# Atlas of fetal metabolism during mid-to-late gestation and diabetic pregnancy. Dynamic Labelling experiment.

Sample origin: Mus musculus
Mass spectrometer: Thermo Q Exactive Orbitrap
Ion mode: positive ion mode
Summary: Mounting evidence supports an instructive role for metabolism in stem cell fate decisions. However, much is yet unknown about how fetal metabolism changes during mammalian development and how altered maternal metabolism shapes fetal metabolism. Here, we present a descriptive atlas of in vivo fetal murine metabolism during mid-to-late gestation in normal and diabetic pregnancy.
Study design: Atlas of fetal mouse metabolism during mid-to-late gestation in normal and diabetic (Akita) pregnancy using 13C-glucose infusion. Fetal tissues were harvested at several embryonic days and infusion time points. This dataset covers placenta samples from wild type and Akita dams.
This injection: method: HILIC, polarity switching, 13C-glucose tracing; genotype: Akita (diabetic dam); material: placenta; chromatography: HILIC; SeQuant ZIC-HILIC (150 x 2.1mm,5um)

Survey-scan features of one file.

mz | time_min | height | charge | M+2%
269.2465 | 0.24 | 2.4e3 | - | -
408.7920 | 0.30 | 2.7e3 | - | -
244.1900 | 0.36 | 2.5e3 | - | -
188.1278 | 0.36 | 1.9e3 | - | -
304.8252 | 0.42 | 2.3e3 | - | -
145.0969 | 0.42 | 2.0e3 | - | -
80.9483 | 0.48 | 1.5e4 | - | -
284.8622 | 0.48 | 8.0e3 | - | -
350.8334 | 0.48 | 7.3e3 | - | -
178.8985 | 0.48 | 4.0e3 | - | -
244.8697 | 0.48 | 2.5e3 | - | -
410.7890 | 0.48 | 2.3e3 | - | -
297.1586 | 0.53 | 2.4e3 | - | -
251.0459 | 0.53 | 1.8e3 | - | -
112.1252 | 0.59 | 3.8e3 | - | -
180.8955 | 0.59 | 2.7e3 | - | -
82.9453 | 0.65 | 6.2e3 | - | -
354.0087 | 0.65 | 2.1e3 | - | -
331.0009 | 0.65 | 2.0e3 | - | -
212.0861 | 0.70 | 7.8e3 | - | -
292.0344 | 0.76 | 9.0e3 | - | -
253.2152 | 0.76 | 2.5e3 | - | -
342.8830 | 0.76 | 2.2e3 | - | -
90.0917 | 0.82 | 4.2e4 | - | -
212.1050 | 0.82 | 9.7e3 | - | -
476.3044 | 0.82 | 2.3e3 | - | -
168.1015 | 0.82 | 2.2e3 | - | -
214.1793 | 0.82 | 2.1e3 | - | -
301.1398 | 0.82 | 2.0e3 | - | -
196.0964 | 0.82 | 1.8e3 | - | -
114.1125 | 0.88 | 2.0e3 | - | -
388.1951 | 0.93 | 2.7e3 | - | -
240.1221 | 0.93 | 2.6e3 | - | -
154.1223 | 0.93 | 2.4e3 | - | -
151.0750 | 0.93 | 2.3e3 | - | -
229.1986 | 0.93 | 2.2e3 | - | -
179.1425 | 0.93 | 2.2e3 | - | -
155.1539 | 0.93 | 2.0e3 | - | -
232.0398 | 0.98 | 2.6e3 | - | -
199.1324 | 0.98 | 2.5e3 | - | -
112.0173 | 0.98 | 2.1e3 | - | -
432.2785 | 1.04 | 2.7e3 | - | -
279.1003 | 1.04 | 2.1e3 | - | -
187.0960 | 1.04 | 2.1e3 | - | -
362.0219 | 1.10 | 7.4e3 | - | -
127.0752 | 1.10 | 6.4e3 | - | -
424.8627 | 1.10 | 3.2e3 | - | -
251.0461 | 1.10 | 2.1e3 | - | -
134.0599 | 1.10 | 1.6e3 | - | -
467.9857 | 1.15 | 3.1e3 | - | -
272.2574 | 1.15 | 2.5e3 | - | -
314.9015 | 1.15 | 2.3e3 | - | -
224.1273 | 1.15 | 1.9e3 | - | -
244.1900 | 1.15 | 1.9e3 | - | -
112.1082 | 1.21 | 4.0e4 | - | -
128.9482 | 1.21 | 4.3e3 | - | -
264.1584 | 1.21 | 2.8e3 | - | -
482.4030 | 1.21 | 2.7e3 | - | -
462.8180 | 1.21 | 2.0e3 | - | -
214.1793 | 1.21 | 1.9e3 | - | -
250.8910 | 1.27 | 9.1e3 | - | -
356.8545 | 1.27 | 5.0e3 | - | -
366.8725 | 1.27 | 4.6e3 | - | -
412.8699 | 1.27 | 3.9e3 | - | -
402.0141 | 1.27 | 3.4e3 | - | -
280.1613 | 1.27 | 2.7e3 | - | -
578.7996 | 1.27 | 2.5e3 | - | -
213.1479 | 1.27 | 2.1e3 | - | -
166.0860 | 1.27 | 1.9e3 | - | -
446.8448 | 1.32 | 1.1e4 | - | -
290.8831 | 1.32 | 8.1e3 | - | -
423.9598 | 1.32 | 4.2e3 | - | -
344.8906 | 1.32 | 3.6e3 | - | -
78.9561 | 1.32 | 3.0e3 | - | -
388.8537 | 1.32 | 2.9e3 | - | -
357.9882 | 1.38 | 7.1e3 | - | -
265.9174 | 1.38 | 3.2e3 | - | -
160.9010 | 1.38 | 2.8e3 | - | -
202.9330 | 1.38 | 2.7e3 | - | -
146.0808 | 1.38 | 2.1e3 | - | -
337.2727 | 1.55 | 7.8e4 | - | -
250.0503 | 1.55 | 7.6e4 | - | -
383.2162 | 1.55 | 5.1e4 | - | -
90.0917 | 1.55 | 4.1e4 | - | -
113.1184 | 1.55 | 9.8e3 | - | -
335.1568 | 1.55 | 9.6e3 | - | -
193.0944 | 1.60 | 6.3e4 | - | -
144.9818 | 1.60 | 4.3e4 | - | -
261.1204 | 1.60 | 2.7e4 | - | -
141.1131 | 1.60 | 2.4e4 | - | -
212.0841 | 1.60 | 2.4e4 | - | -
95.0607 | 1.60 | 2.2e4 | - | -
212.1053 | 1.60 | 1.9e4 | - | -
205.0855 | 1.70 | 8.8e4 | - | -
140.1066 | 1.85 | 8.4e4 | - | -
85.0278 | 1.94 | 5.1e4 | - | -
217.1065 | 1.99 | 8.2e4 | - | -
313.1423 | 1.99 | 7.8e4 | - | -
383.2163 | 1.99 | 7.7e4 | - | -
122.0964 | 1.99 | 6.6e4 | - | -
